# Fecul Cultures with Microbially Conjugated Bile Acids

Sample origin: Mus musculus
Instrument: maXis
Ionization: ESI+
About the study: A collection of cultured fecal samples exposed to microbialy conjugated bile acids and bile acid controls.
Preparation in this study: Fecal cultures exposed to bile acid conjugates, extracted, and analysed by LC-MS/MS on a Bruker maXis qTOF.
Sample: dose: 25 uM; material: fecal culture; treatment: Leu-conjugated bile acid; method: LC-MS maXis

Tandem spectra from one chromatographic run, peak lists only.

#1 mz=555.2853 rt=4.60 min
120.0790 = 999
121.0818 = 58
169.0925 = 44
199.1050 = 40
217.1318 = 143
219.1466 = 351
220.1518 = 80
223.1066 = 720
224.1077 = 85
227.1010 = 314
245.1258 = 205
247.1427 = 289
248.1428 = 71
298.1705 = 55
316.1642 = 80
318.1815 = 96
326.1716 = 242
327.1725 = 86
443.2285 = 44
471.2217 = 173
472.2174 = 48
473.2384 = 51
542.2575 = 41
542.2892 = 43

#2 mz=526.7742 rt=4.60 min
118.0877 = 90
120.0795 = 611
169.0941 = 151
183.1109 = 138
187.1441 = 198
199.1096 = 166
217.1313 = 382
219.1457 = 135
227.1013 = 666
228.1046 = 168
229.1144 = 367
229.1533 = 317
230.1522 = 95
245.1275 = 376
246.1355 = 84
247.1281 = 138
267.1479 = 991
268.1545 = 206
295.1418 = 663
296.1470 = 109
316.1648 = 82
326.1651 = 134
344.1805 = 999
345.1785 = 258
376.1987 = 72
387.2409 = 140
392.1864 = 141
393.1969 = 135
394.2081 = 410
395.2230 = 75
443.2288 = 77
463.2264 = 76
465.2516 = 245
471.2206 = 133
491.2496 = 96
492.2732 = 83

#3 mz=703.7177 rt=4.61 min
86.1003 = 55
104.0491 = 49
165.0491 = 55
199.1118 = 65
200.1382 = 403
201.1375 = 105
203.1001 = 50
228.1315 = 278
229.1118 = 70
229.1536 = 56
234.1167 = 57
245.1101 = 999
246.1138 = 141
247.1177 = 46
271.2033 = 73
293.1372 = 48
294.1909 = 67
295.1440 = 50
297.2033 = 60
298.1784 = 60
306.1548 = 55
308.2003 = 49
339.1339 = 57
342.1909 = 48
402.2294 = 58
426.2083 = 62
455.2555 = 145
456.2585 = 46
461.7668 = 49
486.2753 = 61
537.3090 = 57
581.3467 = 67
583.3237 = 166
584.3156 = 97
585.3218 = 47
621.3475 = 47

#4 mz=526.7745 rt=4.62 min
120.0797 = 714
141.0971 = 122
169.0961 = 235
183.1131 = 82
187.1377 = 153
188.1411 = 82
199.1064 = 449
200.1038 = 98
215.1360 = 123
217.1315 = 424
227.1018 = 860
228.1109 = 83
229.1165 = 638
229.1510 = 342
230.1191 = 88
245.1256 = 308
247.1254 = 171
267.1492 = 806
268.1539 = 218
295.1434 = 722
296.1438 = 149
298.1589 = 81
316.1654 = 181
318.1767 = 83
326.1679 = 268
344.1805 = 999
345.1844 = 189
346.1696 = 89
392.1922 = 123
394.2075 = 474
395.2201 = 135
397.1892 = 124
415.2356 = 101
465.2473 = 208
466.2439 = 85
471.2273 = 260

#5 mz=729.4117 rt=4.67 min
111.0740 = 57
118.0828 = 74
131.0486 = 63
183.1103 = 103
197.1271 = 93
199.1082 = 114
199.1862 = 55
200.1359 = 386
201.1201 = 101
201.1416 = 153
227.0990 = 139
228.1302 = 159
229.1497 = 137
242.1431 = 54
279.1511 = 63
308.1924 = 82
326.1618 = 87
337.1674 = 68
342.1717 = 212
343.1684 = 57
344.1783 = 999
345.1845 = 222
355.1684 = 59
395.2626 = 57
405.2102 = 64
455.2600 = 95
467.2687 = 70
472.2795 = 62
472.3045 = 69
555.3444 = 79
583.3237 = 266
584.3211 = 173
630.3790 = 95
653.3911 = 62
682.3834 = 65
727.3900 = 56

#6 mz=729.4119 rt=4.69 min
118.0820 = 54
175.1034 = 46
199.1031 = 65
200.1359 = 495
201.1472 = 64
227.0991 = 264
228.1315 = 297
229.1290 = 48
229.1530 = 83
245.1121 = 74
308.1961 = 56
313.1574 = 41
314.1780 = 57
325.1885 = 44
326.1694 = 115
342.1741 = 127
343.1805 = 44
344.1794 = 999
345.1828 = 266
346.1877 = 57
450.2098 = 41
453.2444 = 44
455.2576 = 128
583.3228 = 414
584.3199 = 61
585.3200 = 62
638.3502 = 111
682.3994 = 111
716.8818 = 41
725.4112 = 41

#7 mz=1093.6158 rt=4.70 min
344.1795 = 999
345.1795 = 168
472.2416 = 120
585.3205 = 69
926.5007 = 379
927.5030 = 202
928.4854 = 47
1089.8253 = 48

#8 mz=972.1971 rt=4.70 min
175.1052 = 79
176.1078 = 91
215.1534 = 61
302.1488 = 72
322.1443 = 636
323.1439 = 144
395.2741 = 53
421.2143 = 119
423.2197 = 53
455.2475 = 96
473.2093 = 114
529.2704 = 60
540.2783 = 58
583.3326 = 239
584.3590 = 55
585.3822 = 55
586.3535 = 53
599.3445 = 65
635.3528 = 98
636.3546 = 87
640.3654 = 60
647.3027 = 367
648.3187 = 119
649.3215 = 138
653.3607 = 999
654.3636 = 470
655.3624 = 208
775.3757 = 82
777.3713 = 69
781.4573 = 55
842.9827 = 87
843.4835 = 79
903.9491 = 71
933.5709 = 63
934.5472 = 83
950.2845 = 100

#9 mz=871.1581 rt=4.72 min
205.1167 = 48
227.0995 = 116
229.1516 = 339
230.1604 = 96
282.1267 = 54
289.1637 = 63
342.1806 = 75
344.1788 = 999
345.1799 = 87
356.1477 = 55
395.2616 = 47
423.2019 = 54
436.1167 = 52
453.2478 = 73
455.2636 = 88
456.2720 = 49
472.2239 = 93
472.3079 = 65
492.2809 = 52
496.3129 = 93
504.7755 = 48
537.3032 = 69
540.3034 = 56
574.2419 = 55
583.3190 = 211
584.3237 = 135
630.8678 = 111
632.3790 = 52
635.3417 = 87
636.3401 = 86
653.3609 = 269
654.3514 = 107
779.0211 = 62
816.0289 = 49
834.4719 = 70
863.7452 = 52

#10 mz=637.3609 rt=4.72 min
183.1442 = 87
187.1105 = 54
229.1531 = 196
243.1681 = 999
244.1725 = 171
267.0444 = 57
308.1936 = 62
310.1327 = 58
335.1997 = 60
381.1495 = 109
393.0165 = 68
444.2414 = 71
474.9325 = 55
564.7886 = 71
565.2875 = 71
567.3884 = 65
635.2679 = 93

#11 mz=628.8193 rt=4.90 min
120.0779 = 585
129.1038 = 88
137.0531 = 67
199.1042 = 153
200.1096 = 82
215.1346 = 95
219.1497 = 103
223.1063 = 999
224.1081 = 202
227.1036 = 251
228.0978 = 168
245.1266 = 72
247.1442 = 144
267.1469 = 340
280.1696 = 75
295.1426 = 435
295.2319 = 68
296.1526 = 77
307.1357 = 78
311.1359 = 99
316.1567 = 94
318.1772 = 72
323.1788 = 78
326.1722 = 248
342.1942 = 95
394.2148 = 234
413.2664 = 91
443.2157 = 70
465.2557 = 269
471.2136 = 142
472.2143 = 70
473.2385 = 124
495.1818 = 71
548.2665 = 248
549.2859 = 66
562.3262 = 74

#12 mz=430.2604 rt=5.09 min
137.0535 = 247
139.0584 = 219
159.0494 = 191
196.1208 = 200
197.1288 = 178
203.0653 = 238
265.1031 = 178
336.2335 = 229
353.2407 = 229
427.3051 = 182
430.2615 = 999

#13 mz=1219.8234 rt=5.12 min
353.2451 = 200
354.2498 = 51
371.2555 = 99
389.2665 = 538
390.2702 = 145
407.2777 = 69
795.5385 = 90
796.5417 = 49
813.5491 = 999
814.5522 = 544
815.5560 = 147

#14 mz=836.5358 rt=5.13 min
429.2604 = 999
430.2639 = 284
431.2675 = 45
447.2714 = 280
448.2744 = 74
836.5408 = 40

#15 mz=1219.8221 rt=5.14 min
353.2453 = 194
354.2491 = 59
371.2560 = 103
389.2663 = 523
390.2705 = 141
407.2770 = 89
795.5389 = 95
796.5438 = 44
813.5514 = 999
814.5544 = 540
815.5585 = 146

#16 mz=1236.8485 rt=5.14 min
353.2464 = 54
389.2665 = 124
390.2705 = 40
407.2793 = 51
424.3042 = 999
425.3079 = 259
813.5531 = 298
814.5550 = 166
815.5596 = 41
830.5786 = 297
831.5849 = 143
832.5862 = 45
835.5342 = 79

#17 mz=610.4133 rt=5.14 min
245.1499 = 89
253.1561 = 47
271.1658 = 124
317.2220 = 64
335.2347 = 257
336.2388 = 49
353.2443 = 999
354.2474 = 203
355.2491 = 69
371.2543 = 446
372.2573 = 115
389.2659 = 538
390.2684 = 166
407.2680 = 43

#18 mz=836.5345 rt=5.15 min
353.2488 = 44
429.2610 = 999
430.2646 = 265
431.2694 = 50
447.2715 = 237
448.2754 = 61

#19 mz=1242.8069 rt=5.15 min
389.2648 = 59
390.2668 = 43
424.3028 = 262
425.3062 = 294
426.3086 = 83
429.2577 = 426
430.2612 = 136
447.2687 = 102
813.5574 = 48
814.5507 = 76
815.5514 = 65
831.5770 = 51
832.5807 = 58
835.5293 = 999
836.5317 = 597
837.5340 = 133

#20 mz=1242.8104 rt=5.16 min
390.2747 = 62
407.2691 = 63
424.3052 = 229
425.3120 = 157
426.3142 = 125
429.2606 = 466
430.2618 = 227
431.2685 = 44
447.2670 = 140
814.5467 = 71
815.5687 = 53
831.5821 = 79
835.5370 = 999
836.5408 = 651
837.5481 = 166

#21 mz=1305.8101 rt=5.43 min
431.2662 = 70
432.2732 = 85
489.2327 = 578
490.2314 = 150
491.2251 = 184
839.5639 = 646
840.5634 = 762
841.5681 = 283
842.5671 = 88
861.5270 = 57
862.5658 = 86
897.5190 = 999
898.5285 = 510
899.5161 = 431
900.5264 = 132

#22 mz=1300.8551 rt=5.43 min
431.2737 = 67
483.3394 = 41
484.3294 = 54
489.2337 = 66
835.6204 = 46
839.5621 = 999
840.5664 = 469
841.5723 = 155
842.5745 = 50
892.5759 = 55
897.5260 = 105

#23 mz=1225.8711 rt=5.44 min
355.2599 = 132
373.2706 = 500
374.2733 = 139
391.2809 = 64
799.5661 = 134
800.5697 = 64
817.5763 = 999
818.5793 = 528
819.5827 = 132

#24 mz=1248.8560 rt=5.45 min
373.2722 = 111
374.2745 = 75
426.3182 = 351
427.3217 = 228
428.3242 = 101
431.2746 = 447
432.2762 = 106
817.5815 = 169
818.5815 = 374
819.5883 = 247
820.5914 = 84
834.6093 = 51
835.6126 = 134
836.6151 = 132
837.6192 = 57
839.5621 = 999
840.5668 = 530
841.5689 = 171

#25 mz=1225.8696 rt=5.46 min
355.2594 = 164
373.2696 = 634
374.2733 = 160
391.2802 = 86
799.5663 = 159
800.5706 = 77
817.5792 = 999
818.5824 = 537
819.5861 = 143

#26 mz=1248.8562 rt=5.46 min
373.2693 = 112
374.2736 = 79
426.3181 = 327
427.3214 = 277
428.3228 = 128
431.2732 = 486
432.2771 = 161
817.5775 = 118
818.5820 = 302
819.5856 = 202
820.5842 = 82
834.6030 = 44
835.6063 = 102
836.6105 = 112
837.6216 = 43
839.5603 = 999
840.5627 = 605
841.5676 = 171

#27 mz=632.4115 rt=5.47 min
337.2562 = 46
355.2598 = 999
356.2634 = 289
373.2711 = 383
374.2739 = 103
431.2695 = 60
465.2522 = 122
483.2648 = 78

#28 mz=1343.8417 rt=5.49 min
431.2663 = 77
471.3595 = 47
529.2585 = 47
839.5586 = 999
840.5671 = 530
841.5760 = 140
937.5319 = 43
1266.4323 = 45

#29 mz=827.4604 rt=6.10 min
85.0838 = 78
135.0803 = 66
137.0535 = 57
175.1074 = 67
184.0667 = 110
205.1516 = 64
209.0844 = 72
209.1090 = 55
271.0587 = 66
272.1111 = 92
285.0325 = 55
297.1452 = 63
312.1531 = 66
395.2639 = 65
437.1909 = 999
438.1860 = 273
454.1857 = 106

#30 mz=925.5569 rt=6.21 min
229.0770 = 65
289.0961 = 57
349.1693 = 67
371.1597 = 52
418.3135 = 50
445.2881 = 367
446.3008 = 119
471.2080 = 52
499.2543 = 93
500.2963 = 61
501.2290 = 106
503.2524 = 999
504.2549 = 377
505.2475 = 235
922.0083 = 390
923.0284 = 231
